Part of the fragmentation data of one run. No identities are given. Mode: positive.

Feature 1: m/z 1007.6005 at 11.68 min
- 939.6067|100
- 940.6068|71
- 941.6068|25
- 942.5898|13
- 799.5438|13
- 226.9500|11
- 684.3694|11
- 1005.3916|10
- 800.5090|10
- 683.3819|9
- 661.3772|9
- 668.5399|8
- 257.0710|8
- 301.2095|8
- 509.5559|8
- 704.8737|7
- 775.5735|7
- 838.9644|7
- 227.0099|7
- 349.2559|7
- 659.3625|7
- 664.4498|7
- 683.3181|7
- 1004.7263|7
- 413.9235|7
- 447.3261|7
- 939.7407|7
- 958.5189|7

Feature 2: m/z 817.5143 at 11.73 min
- 749.5135|100
- 750.5200|41
- 495.2929|24
- 751.5272|21
- 747.5031|17
- 748.5043|14
- 814.6259|10
- 813.6293|10
- 496.2909|9
- 591.5060|9
- 815.5635|8
- 586.4611|7
- 772.4881|7
- 814.4908|6
- 158.9773|5
- 422.8845|5
- 417.2009|5
- 519.3779|5
- 180.1809|5
- 226.9514|5
- 259.0787|5
- 409.2168|5
- 774.5136|5
- 195.1770|5
- 310.1937|5
- 469.2652|5
- 499.3984|5
- 311.2590|4

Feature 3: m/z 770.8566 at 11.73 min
- 497.3087|100
- 226.9505|83
- 498.9072|43
- 519.2899|37
- 362.9336|37
- 185.0381|35
- 430.9118|34
- 495.2879|32
- 127.0408|21
- 518.2763|21
- 497.3589|20
- 498.3108|20
- 638.4758|19
- 313.2672|17
- 567.9064|17
- 263.1254|16
- 457.3317|16
- 148.1200|16
- 159.0551|16
- 163.1068|16
- 291.2273|16
- 768.4793|16
- 320.2893|15
- 549.1161|15
- 567.4607|15
- 637.3933|15
- 766.8060|15
- 442.3061|15

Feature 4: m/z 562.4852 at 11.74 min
- 562.4778|100
- 546.4861|64
- 311.2570|24
- 262.2567|20
- 226.9473|19
- 285.2412|18
- 547.4735|16
- 528.4775|16
- 559.3760|15
- 158.9647|13
- 560.3809|13
- 237.2263|11
- 559.4642|11
- 105.0771|11
- 559.5552|11
- 97.0990|9
- 245.2274|8
- 228.9537|8
- 219.2118|8
- 266.2473|8
- 302.2979|8
- 134.0949|8
- 280.2799|8
- 362.9297|7
- 546.0051|7
- 261.2196|7
- 559.5126|7
- 314.2697|7

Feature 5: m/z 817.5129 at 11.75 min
- 749.5163|100
- 750.5229|58
- 495.2921|16
- 747.4948|16
- 751.5244|14
- 772.4916|7
- 748.5170|7
- 259.0714|7
- 313.2688|7
- 817.5007|6
- 814.6240|6
- 771.5023|6
- 409.2169|5
- 814.4918|5
- 752.5343|5
- 815.6280|5
- 751.4144|4
- 815.5020|4
- 523.5900|4
- 618.4210|4
- 353.3291|4
- 749.1248|4

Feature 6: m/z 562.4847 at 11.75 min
- 562.4800|100
- 559.5724|28
- 546.4838|26
- 262.2542|23
- 285.2451|18
- 362.9274|13
- 528.4694|12
- 547.4738|12
- 560.4731|12
- 286.2439|11
- 482.4724|10
- 270.3208|10
- 344.2891|10
- 559.4099|10
- 330.8439|10
- 147.1166|10
- 133.0989|9
- 272.2582|9
- 219.2106|9
- 132.0791|8
- 226.9488|8
- 280.2608|8
- 350.3239|8
- 410.4239|8
- 501.4292|8
- 510.4622|8
- 560.3882|8
- 356.2119|8

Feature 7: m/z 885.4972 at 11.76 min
- 749.5148|100
- 750.5220|41
- 751.5225|15
- 226.9479|11
- 819.5767|11
- 825.5453|11
- 748.5295|10
- 516.2399|9
- 494.5583|9
- 575.2592|8
- 882.5875|7
- 447.2288|7
- 521.2981|7
- 826.5377|7
- 840.4862|7
- 882.6880|7
- 749.7125|6
- 799.5193|6
- 196.1768|6
- 883.5775|6
- 840.6132|6
- 820.5665|6
- 868.9506|6
- 477.3469|5
- 636.4163|5
- 770.6365|5
- 381.2256|5
- 615.3696|5

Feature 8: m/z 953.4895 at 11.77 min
- 749.5198|100
- 750.5157|49
- 907.4777|29
- 772.4943|16
- 226.9546|15
- 325.2103|12
- 771.5043|11
- 561.2933|11
- 469.2843|11
- 509.3081|10
- 562.3185|9
- 672.3229|9
- 909.4718|9
- 953.4781|9
- 751.5079|9
- 158.9625|8
- 326.2160|8
- 818.5163|8
- 950.7099|8
- 161.0977|7
- 300.0674|7
- 751.5191|7
- 819.5572|7
- 908.5794|7
- 352.8547|7
- 509.2626|6
- 619.2079|6
- 820.2711|6

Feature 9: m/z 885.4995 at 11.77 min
- 749.5190|100
- 750.5196|38
- 751.5242|11
- 469.2797|8
- 747.5054|7
- 609.2726|5
- 549.2794|4

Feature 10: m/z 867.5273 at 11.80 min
- 799.5336|100
- 593.2775|49
- 800.5365|43
- 801.5482|27
- 594.2761|24
- 497.3098|20
- 533.2521|20
- 863.4757|19
- 802.5425|15
- 865.6468|14
- 534.2500|13
- 544.3035|13
- 592.2651|12
- 543.3012|11
- 354.2886|10
- 864.6757|10
- 226.9504|10
- 716.4312|10
- 803.5330|10
- 865.8198|10
- 210.1065|9
- 277.1843|9
- 149.1009|9
- 295.1443|9
- 821.5396|9
- 798.4449|9
- 585.4397|9
- 607.2422|9

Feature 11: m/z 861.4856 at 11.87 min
- 861.4760|100
- 583.2504|17
- 859.6991|16
- 605.2324|13
- 584.2567|7
- 226.9483|4
- 799.5297|3
- 593.4050|3
- 603.4424|2
- 377.2542|2
- 585.4473|2
- 232.0239|2
- 362.9220|2
- 329.0289|2
- 607.2415|2
- 585.2498|2
- 790.5811|2
- 513.0161|2
- 698.4725|2
- 699.5460|2
- 547.3894|2
- 773.3239|2
- 183.0564|2
- 539.2921|2
- 840.7284|2
- 227.9522|2
- 857.7747|2
- 272.9910|2

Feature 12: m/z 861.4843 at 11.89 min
- 861.4747|100
- 583.2522|43
- 605.2363|10
- 584.2573|9
- 859.6983|9
- 606.2379|8
- 377.2595|6
- 799.5399|5
- 761.6167|4
- 858.6347|3
- 207.0928|3
- 725.5096|3
- 798.9073|3
- 395.2360|3
- 294.9615|3
- 309.1251|3
- 181.0473|3
- 243.9478|3
- 272.9740|3
- 309.2010|3
- 573.4905|3
- 645.5056|3
- 270.9816|3
- 537.3146|3
- 573.4210|3
- 603.4193|3
- 351.1729|2
- 545.4790|2

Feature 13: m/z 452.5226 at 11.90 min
- 452.5185|100
- 184.8971|9
- 215.2544|9
- 261.0231|7
- 449.1871|7
- 219.8427|6
- 256.3017|6
- 317.9034|6
- 450.4950|5

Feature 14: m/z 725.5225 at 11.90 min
- 725.5149|100
- 685.4329|31
- 686.4324|16
- 723.5061|14
- 723.5826|14
- 705.5850|8
- 423.2545|7
- 257.2234|6
- 203.0428|6
- 685.6434|6
- 123.0790|6
- 226.9519|6
- 498.2998|6
- 589.4789|6
- 142.9363|6
- 285.2322|6
- 670.9534|6
- 690.3993|6
- 660.4265|6
- 706.3041|6
- 230.1929|5
- 263.2336|5
- 262.2625|5
- 496.2804|5
- 546.5231|5
- 338.2804|5
- 469.2687|5
- 681.4025|5

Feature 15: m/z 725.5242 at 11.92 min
- 723.4971|100
- 723.5671|96
- 685.4236|78
- 494.5810|56
- 686.4294|44
- 721.5620|44
- 470.2867|38
- 672.2523|35
- 708.6536|34
- 191.1078|33
- 708.5994|33
- 722.4999|33
- 441.2786|32
- 586.4749|32
- 294.9542|29
- 587.4889|29
- 591.8725|29
- 187.1554|28
- 686.3514|28
- 164.9416|27
- 570.1079|27
- 648.7341|26
- 623.5506|26
- 715.7994|26
- 262.2557|24
- 263.2623|24
- 472.2926|24
- 687.4583|24

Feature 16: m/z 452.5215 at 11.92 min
- 452.5166|100
- 214.2478|8
- 226.9459|7
- 243.3045|7
- 398.4708|7
- 450.7359|6
- 383.3022|6
- 408.4289|6
- 450.1108|6

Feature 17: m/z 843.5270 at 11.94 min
- 775.5273|100
- 776.5299|47
- 495.2872|18
- 777.5386|14
- 469.2756|12
- 839.4872|11
- 841.4965|9
- 613.4888|9
- 496.2952|8
- 291.1909|8
- 615.4863|7
- 430.9291|7
- 778.5363|7
- 522.5934|6
- 797.5007|6
- 548.3469|6
- 774.5040|6
- 417.2165|6
- 585.4425|6
- 614.4760|6
- 773.5073|6
- 223.0739|5
- 732.1693|5
- 840.4983|5
- 775.7192|5
- 181.0419|5
- 779.6078|5
- 840.7827|5

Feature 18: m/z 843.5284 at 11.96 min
- 775.5317|100
- 776.5325|58
- 841.6918|12
- 777.5361|12
- 469.2756|10
- 778.5593|10
- 547.3190|9
- 797.5192|8
- 840.4982|8
- 773.5254|7
- 497.3098|6
- 615.4948|6
- 613.4741|6
- 614.4785|5
- 774.5798|5
- 468.7923|5
- 616.5026|5
- 395.2521|5
- 117.0495|5
- 263.2339|5
- 285.2496|5
- 637.3892|4
- 521.3252|4
- 358.2314|4
- 786.6299|4
- 522.3030|4
- 587.5674|4

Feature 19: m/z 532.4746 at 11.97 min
- 530.5251|100
- 226.9501|47
- 530.3602|30
- 408.7838|28
- 488.4903|28
- 529.4321|27
- 296.1833|27
- 154.9725|25
- 489.0887|25
- 530.4076|25
- 453.7851|23
- 529.3698|22
- 284.3218|15

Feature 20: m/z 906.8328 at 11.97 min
- 775.5338|100
- 776.5341|35
- 770.8505|19
- 226.9494|19
- 497.3051|13
- 362.9250|13
- 637.4118|12
- 576.2656|11
- 625.2579|10
- 702.8666|10
- 838.4714|9
- 460.2117|9
- 662.2941|9
- 903.5646|9
- 521.3118|9
- 634.8761|8
- 539.2452|8
- 592.2661|8
- 599.2372|8
- 217.1920|8
- 377.1943|8
- 493.2615|8
- 812.0806|8
- 837.4785|8
- 322.8626|8
- 447.1230|8
- 866.7095|8
- 227.0453|8

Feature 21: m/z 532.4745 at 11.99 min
- 530.5237|100
- 226.9514|63
- 529.3612|57
- 529.4100|51
- 471.7915|40
- 490.9781|34
- 158.9619|32
- 191.0969|31
- 495.1855|30
- 465.2003|29
- 482.7003|29
- 530.4301|29
- 530.6043|29
- 518.4658|28
- 529.5549|28
- 318.7768|28
- 420.7893|27
- 490.2640|27
- 529.2894|26

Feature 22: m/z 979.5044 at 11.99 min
- 775.5305|100
- 776.5358|47
- 933.4747|23
- 777.5388|22
- 497.3109|19
- 226.9484|15
- 797.5143|13
- 498.3068|11
- 559.2756|10
- 519.2881|8
- 750.6050|8
- 520.2937|8
- 935.5076|8
- 798.5106|7
- 502.4801|7
- 843.5156|7
- 158.9629|7
- 537.3193|7
- 496.5772|6
- 561.3177|6
- 825.6686|6
- 259.0829|6
- 229.1612|6
- 749.5282|6
- 795.2488|6
- 497.4602|5
- 541.5023|5
- 977.7621|5

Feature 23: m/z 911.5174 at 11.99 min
- 775.5280|100
- 776.5334|60
- 497.3041|13
- 777.5334|13
- 908.5244|6
- 778.5436|6

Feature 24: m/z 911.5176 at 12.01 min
- 775.5310|100
- 776.5354|53
- 497.3066|14
- 777.5344|9
- 776.6084|6
- 313.2665|5
- 560.2818|5
- 909.8393|5
- 778.5371|4
- 519.2881|4

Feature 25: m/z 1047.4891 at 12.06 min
- 775.5318|100
- 776.5331|59
- 1001.4736|29
- 777.5505|23
- 559.2795|17
- 797.5194|13
- 1002.4925|11
- 390.0586|10
- 497.3195|10
- 625.3483|10
- 537.4634|9
- 906.8448|8
- 520.2942|8
- 798.4955|7
- 525.2142|7
- 1045.0076|7
- 264.1100|7
- 792.6039|7
- 458.3244|7
- 323.1849|7
- 778.5778|7
- 560.2806|6
- 664.4952|6
- 510.2474|6
- 556.4681|6
- 498.3122|6
- 519.2929|5
- 1044.7059|5

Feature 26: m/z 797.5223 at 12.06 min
- 519.2888|100
- 523.3191|82
- 524.3324|40
- 495.3014|39
- 726.5107|39
- 797.5143|38
- 664.4131|34
- 497.3062|25
- 525.3420|24
- 793.5826|23
- 151.1121|23
- 709.1224|23
- 793.5308|23
- 725.5059|22
- 280.2602|21
- 640.5249|20
- 523.3578|20
- 335.2934|19
- 491.3059|19
- 472.4327|19
- 547.3348|19
- 149.0979|18
- 478.5085|18
- 501.3400|18
- 339.2843|18
- 321.2200|17
- 523.4050|17
- 795.5823|17

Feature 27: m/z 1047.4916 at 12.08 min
- 775.5341|100
- 776.5367|49
- 777.5374|35
- 797.5090|21
- 1001.4708|19
- 1002.4781|15
- 519.2947|13
- 226.9447|11
- 559.2789|11
- 1011.6534|11
- 538.2938|10
- 1044.6919|10
- 465.2441|10
- 498.3219|10
- 552.1052|10
- 472.2982|10
- 642.3593|9
- 700.6514|9
- 425.1782|9
- 879.5719|9
- 499.3051|8
- 189.1023|8
- 277.1334|8
- 524.6074|8
- 534.4956|8
- 569.3788|8
- 613.2971|8
- 765.2968|8

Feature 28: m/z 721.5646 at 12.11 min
- 685.4306|100
- 721.5594|67
- 718.8155|14
- 686.4503|7
- 703.4542|6
- 588.4899|5
- 719.8167|5

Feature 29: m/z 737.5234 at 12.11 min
- 737.5187|100
- 509.3085|23
- 735.4800|20
- 469.2749|17
- 285.2400|11
- 470.2788|8
- 600.4744|7
- 712.8370|6
- 151.1536|6
- 483.2924|6
- 336.9352|6
- 600.5133|6
- 671.4547|6
- 430.9102|6
- 638.4610|6
- 239.2399|6
- 268.2989|6
- 566.8969|5
- 211.2063|5
- 279.1949|5
- 285.2635|5
- 235.1234|5
- 263.1372|5
- 481.5127|5
- 532.4731|5
- 185.0355|5
- 708.4756|5
- 723.6061|5

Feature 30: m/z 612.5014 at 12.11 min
- 612.4949|100
- 610.6485|13
- 610.4346|10
- 153.0387|8
- 255.2358|8
- 310.3130|8
- 374.2279|8
- 569.3777|8
- 410.7704|7
- 427.3850|7
- 609.6733|7
- 317.8684|6
- 480.3212|6
- 493.5404|6
- 245.1902|6
- 479.2095|6
- 549.6109|6
- 609.4984|4

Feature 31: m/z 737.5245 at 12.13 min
- 737.5192|100
- 469.2776|14
- 226.9485|13
- 470.2824|10
- 158.9652|8
- 509.3120|8
- 230.1365|5
- 734.5511|5
- 664.2657|5
- 600.5275|5
- 285.2494|5
- 502.5047|5
- 203.0493|5
- 601.4970|5
- 604.5468|5
- 664.4709|5
- 208.2007|5
- 221.1143|5
- 315.2240|5
- 319.2048|5
- 494.5812|5
- 519.4520|5
- 735.4875|4
- 229.2104|4
- 325.2757|4
- 702.6989|4
- 262.1154|4
- 510.3203|4

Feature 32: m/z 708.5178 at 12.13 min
- 495.2659|100
- 708.5132|83
- 663.4491|77
- 551.3341|40
- 552.3287|37
- 496.2696|37
- 664.4576|35
- 439.2047|31
- 637.4052|29
- 607.3935|24
- 608.3907|21
- 440.2117|17
- 706.5457|16
- 668.3792|15
- 336.9250|13
- 383.1304|12
- 665.4501|10
- 157.1037|10
- 553.3284|9
- 301.1838|9
- 351.9879|9
- 638.4019|9
- 706.4774|8
- 384.1425|8
- 647.5520|8
- 552.5370|7
- 609.4061|7
- 328.0772|7

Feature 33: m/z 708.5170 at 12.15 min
- 495.2658|100
- 551.3276|79
- 708.5074|73
- 663.4558|58
- 496.2670|50
- 664.4532|42
- 439.2042|28
- 552.3300|24
- 607.3909|19
- 497.2752|13
- 440.2086|12
- 608.3926|10
- 383.1372|8
- 553.3561|8
- 553.3173|7
- 571.4685|6
- 576.5096|6
- 522.6231|6
- 570.4865|6
- 638.4141|6
- 525.4799|6
- 396.2076|5
- 134.0930|5
- 705.5197|5
- 663.5223|5
- 535.5145|5
- 441.2477|5
- 687.4569|5

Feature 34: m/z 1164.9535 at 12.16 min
- 685.4358|100
- 686.4398|53
- 687.4445|17
- 1164.9399|13
- 226.9548|10
- 726.4643|7
- 1162.7970|6
- 1161.9458|6
- 687.5070|5
- 495.5794|5
- 507.5231|5
- 951.4404|5
- 685.7905|5
- 379.9217|5
- 566.8841|5
- 603.3680|5
- 691.1763|5
- 741.0314|5
- 1026.5109|5
- 336.9324|5
- 503.3260|5
- 362.9338|5
- 710.9429|5
- 1001.4520|5
- 1110.8051|5
- 1145.5721|5
- 500.4456|4
- 825.5181|4

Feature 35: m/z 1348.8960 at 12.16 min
- 685.4337|100
- 686.4390|56
- 687.4423|15
- 1348.8820|13
- 688.4461|8
- 775.5266|6

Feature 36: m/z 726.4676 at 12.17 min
- 685.4371|100
- 686.4401|45
- 687.4415|10

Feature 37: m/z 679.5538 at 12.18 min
- 679.5463|100
- 495.2661|66
- 663.4583|58
- 664.4597|40
- 551.3248|26
- 496.2683|25
- 607.3942|16
- 677.4459|15
- 552.3311|13
- 383.1349|12
- 439.2051|11
- 608.5154|11
- 665.4650|8
- 613.5131|7
- 120.9886|7
- 551.4759|6
- 345.1842|6
- 497.2630|6
- 676.4480|6
- 609.5579|6
- 638.4507|6
- 608.5498|6
- 369.3935|5
- 197.1234|5
- 217.1049|5
- 226.9460|5
- 494.3913|5
- 554.3635|5

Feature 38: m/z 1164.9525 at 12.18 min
- 685.4361|100
- 686.4393|41
- 226.9507|12
- 726.4648|8
- 495.5788|8
- 502.4983|6
- 566.8979|6
- 775.5290|6
- 1128.7422|6
- 687.4462|6
- 498.9063|6
- 634.8907|6
- 505.2572|5
- 776.5378|5
- 906.8831|5
- 467.6572|5
- 581.3578|5
- 509.5643|5
- 704.4045|5
- 889.7034|5
- 1119.5179|5
- 362.9267|4
- 594.2609|4
- 704.4468|4
- 270.9829|4
- 566.3586|4
- 1083.0533|4
- 504.4080|4

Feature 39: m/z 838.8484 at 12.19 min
- 775.5360|100
- 226.9494|28
- 776.5358|25
- 173.0779|21
- 519.2960|20
- 430.9148|19
- 497.3069|14
- 259.0794|13
- 797.5209|13
- 566.8822|12
- 176.1436|10
- 704.8699|10
- 362.9298|10
- 702.8629|9
- 583.2501|9
- 615.5010|8
- 634.8730|8
- 179.1528|8
- 773.5199|7
- 637.4124|7
- 836.6365|7
- 294.9416|7
- 420.8202|7
- 685.4293|7
- 180.1479|6
- 313.2949|6
- 456.8355|6
- 107.0988|6

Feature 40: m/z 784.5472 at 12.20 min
- 122.0963|100
- 124.0872|25
- 118.1219|21
- 685.4350|18
- 226.9580|17
- 123.0931|13
- 782.5831|13
- 686.4379|13
- 158.9651|12
- 644.4357|12
- 118.0879|11
- 782.6025|11
- 663.4480|11
- 124.1083|10
- 106.0672|9
- 706.5818|9
- 125.1059|9
- 119.1237|8
- 465.2796|8
- 186.0444|7
- 330.8842|7
- 150.1304|7
- 108.0710|7
- 415.3746|7
- 514.8668|7
- 605.5551|7
- 243.9488|7
- 464.3913|7

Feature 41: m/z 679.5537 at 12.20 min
- 663.4534|100
- 495.2650|81
- 679.5451|62
- 439.1990|38
- 551.3274|32
- 664.4529|24
- 496.2666|21
- 665.4563|19
- 607.3730|15
- 440.2067|14
- 552.3335|13
- 677.4414|12
- 611.4811|11
- 677.5411|10
- 609.3420|10
- 384.1540|9
- 564.4933|9
- 673.5464|8
- 576.3819|8
- 197.0645|8
- 392.8511|8
- 449.3365|8
- 613.5024|8
- 165.1317|7
- 665.6461|7
- 408.9097|7
- 609.5217|7
- 602.3513|7

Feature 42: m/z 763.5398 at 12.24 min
- 763.5367|100
- 483.2925|22
- 685.4280|16
- 226.9510|14
- 497.3271|11
- 344.0278|8
- 208.9597|7
- 521.3085|7
- 243.2345|6
- 353.2364|6
- 499.3290|6
- 508.2931|6
- 689.8169|6
- 507.3620|6
- 280.1210|6
- 496.2938|6
- 100.0946|6
- 373.8864|6
- 568.9001|6
- 613.1758|6
- 522.6038|6
- 696.4191|6
- 498.2755|5
- 280.9744|5
- 323.2645|5
- 678.7534|5
- 687.4578|5
- 758.3391|5

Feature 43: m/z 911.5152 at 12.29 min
- 775.5318|100
- 776.5291|37
- 777.5357|20
- 226.9496|17
- 685.4391|10
- 497.3087|10
- 519.2955|9
- 430.9179|9
- 520.3069|8
- 908.5255|8
- 498.3073|8
- 776.6173|7
- 778.5401|7
- 631.2574|6
- 907.6470|6
- 652.4059|6
- 907.4603|5
- 471.2778|5
- 164.0791|5
- 242.9233|5
- 431.9268|5
- 909.7241|5
- 158.9647|5
- 301.1777|5
- 470.1896|5
- 742.5684|5
- 796.7211|5
- 875.6269|5

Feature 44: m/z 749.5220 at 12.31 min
- 749.5143|100
- 746.8477|22
- 710.3858|18
- 709.3821|18
- 747.8478|18
- 226.9481|14
- 362.9235|12
- 711.3761|12
- 146.1187|12
- 158.9622|12
- 494.5700|11
- 466.5240|11
- 285.2420|11
- 745.6399|10
- 747.5042|9
- 470.2736|9
- 746.5655|9
- 313.2707|9
- 686.4477|9
- 682.8953|8
- 678.4297|8
- 471.2866|8
- 227.0604|8
- 443.8214|7
- 469.2748|7
- 629.4356|7
- 521.3111|7
- 730.1469|7

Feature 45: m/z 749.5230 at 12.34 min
- 749.5142|100
- 746.8469|30
- 158.9622|15
- 469.2739|15
- 313.2739|14
- 711.3776|12
- 747.8511|11
- 709.3718|11
- 137.1289|10
- 430.9599|10
- 710.3751|10
- 396.2146|9
- 521.3187|9
- 496.3045|8
- 466.5288|8
- 745.9682|8
- 367.2724|8
- 297.2086|8
- 375.2875|8
- 227.9672|8
- 214.1641|7
- 211.2034|7
- 287.2436|7
- 464.2832|7
- 746.5554|7
- 321.2306|7
- 583.7484|7
- 415.1913|7

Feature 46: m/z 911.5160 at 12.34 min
- 775.5357|100
- 776.5322|47
- 777.5448|21
- 226.9500|21
- 497.3080|10
- 362.9301|10
- 520.2920|9
- 686.4266|9
- 519.2891|8
- 909.5419|8
- 907.5097|8
- 909.7328|8
- 839.4829|7
- 305.1598|7
- 372.2899|7
- 775.8995|7
- 399.2074|7
- 909.7935|7
- 457.9451|7
- 778.5515|7
- 325.2455|6
- 541.3646|6
- 430.9106|6
- 494.5648|6
- 841.4836|6
- 495.5943|6
- 530.2251|6
- 158.9598|6

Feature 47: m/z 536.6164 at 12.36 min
- 536.6089|100
- 534.4855|71
- 282.2790|14
- 289.7857|10
- 226.9495|10
- 256.2574|9
- 472.8002|9
- 533.8389|9
- 520.5596|9
- 266.2879|8
- 534.1782|8
- 334.1971|8
- 404.9101|8
- 408.7961|8
- 471.9091|8
- 533.3781|8
- 158.9673|8
- 264.2716|8
- 285.3423|7
- 211.2294|7
- 468.9650|7
- 533.3459|7
- 240.2630|7
- 262.2533|7
- 534.5716|7

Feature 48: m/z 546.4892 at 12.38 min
- 546.4813|100
- 544.5411|29
- 226.9499|11
- 544.4441|6
- 544.3948|6
- 544.8983|5
- 511.7943|5
- 265.1424|5
- 542.8375|5
- 378.8968|4
- 122.0962|4
- 296.2859|4
- 437.2874|4
- 544.4922|4
- 409.2948|4
- 504.5215|4
- 158.9571|4
- 344.9350|4
- 381.2948|4
- 511.3036|4
- 307.1513|4
- 146.1210|4
- 205.0786|4
- 264.2357|4
- 513.8224|4
- 184.8891|4
- 258.9276|4
- 483.3919|4

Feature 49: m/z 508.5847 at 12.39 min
- 508.5787|100
- 228.2288|8
- 494.4897|7
- 270.3105|7
- 226.9455|6
- 333.0479|6
- 283.2732|6
- 299.3083|6
- 113.1273|6
- 386.2974|6
- 397.2209|5
- 243.8267|5
- 354.3917|5
- 481.8222|5
- 505.5100|5
- 240.2627|5
- 254.2793|5
- 279.2810|5
- 256.2652|4
- 268.2971|4
- 506.5617|4
- 266.2817|4
- 284.2914|4

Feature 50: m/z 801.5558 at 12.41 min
- 801.5475|100
- 497.3056|20
- 226.9517|18
- 498.3090|13
- 546.3141|10
- 545.3088|6
- 430.9096|6
- 313.2747|6
- 362.9247|5
- 498.9024|5
- 263.1311|4
- 799.5159|4
- 350.9987|4
- 799.6152|4
- 191.1829|4
- 184.0770|4
- 289.1474|4
- 475.3449|4
- 797.8415|4
- 240.0536|4
- 519.2820|4
- 278.1719|3
- 798.7747|3
- 499.3223|3
- 203.0481|3
- 523.3645|3
- 799.4156|3
- 277.1372|3

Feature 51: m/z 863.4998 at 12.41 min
- 863.4935|100
- 583.2471|32
- 584.2618|16
- 861.4777|15
- 607.2396|15
- 801.5276|10
- 662.4606|10
- 608.2485|9
- 859.6997|9
- 439.1551|8
- 488.8566|8
- 860.7039|8
- 329.0437|8
- 663.4189|8
- 300.0844|7
- 494.2887|7
- 585.2468|7
- 336.2492|7
- 353.2620|7
- 226.9479|7
- 463.2551|7
- 660.5819|7
- 818.9882|7
- 501.3633|6
- 334.3577|6
- 753.9158|6
- 595.3970|6
- 645.5038|6

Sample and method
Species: Cyanobacteria
Acquired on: maXis
Preparation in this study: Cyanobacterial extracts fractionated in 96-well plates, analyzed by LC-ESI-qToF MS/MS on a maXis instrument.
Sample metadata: method: LC-ESI-qToF MS/MS, maXis
Project: Cyanobacteria
MassIVE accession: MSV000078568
